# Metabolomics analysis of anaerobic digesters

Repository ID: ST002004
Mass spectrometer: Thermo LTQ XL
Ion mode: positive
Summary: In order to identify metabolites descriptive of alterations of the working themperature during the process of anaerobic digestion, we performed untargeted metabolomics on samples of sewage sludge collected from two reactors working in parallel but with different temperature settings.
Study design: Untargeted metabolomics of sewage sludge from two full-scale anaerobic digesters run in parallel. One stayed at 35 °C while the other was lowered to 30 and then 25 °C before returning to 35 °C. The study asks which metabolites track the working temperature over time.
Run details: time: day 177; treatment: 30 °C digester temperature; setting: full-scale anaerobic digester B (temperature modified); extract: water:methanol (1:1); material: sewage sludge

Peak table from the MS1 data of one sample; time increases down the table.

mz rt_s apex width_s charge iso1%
60.044 492 3.0e5 6 - -
274.237 492 7.9e3 11 - -
118.086 493 5.0e4 33 - -
176.139 493 4.3e4 31 - -
237.123 493 2.2e4 13 - -
431.272 493 9.6e3 17 - -
453.284 494 8.0e3 6 - -
286.108 495 1.4e4 9 - -
146.093 495 1.1e4 12 - -
107.055 495 8.0e3 7 - -
146.094 496 1.9e4 7 - -
114.091 496 1.3e4 11 - -
355.024 496 8.4e3 14 - -
330.336 496 7.9e3 14 - -
467.300 497 2.1e4 14 - -
200.139 497 1.2e4 24 - -
431.773 497 9.2e3 8 - -
79.989 498 4.4e5 6 - -
164.106 498 4.5e4 16 - -
268.103 498 1.8e4 26 - -
477.765 498 1.5e4 12 - -
105.042 498 1.5e4 9 - -
286.106 498 1.5e4 22 - -
346.233 498 1.4e4 23 - -
309.098 498 1.1e4 6 - -
95.060 498 1.0e4 26 - -
247.209 498 8.3e3 6 - -
286.098 498 7.9e3 5 - -
350.068 499 5.2e4 27 - -
178.125 499 1.6e4 7 - -
242.087 499 1.3e4 17 - -
325.072 499 1.1e4 9 - -
335.037 499 8.9e3 19 - -
104.107 499 7.7e3 14 - -
333.042 500 1.0e5 25 - -
467.802 500 1.2e4 9 - -
263.178 500 1.1e4 21 - -
273.030 500 1.1e4 22 - -
146.099 500 9.8e3 18 - -
358.367 500 9.8e3 4 - -
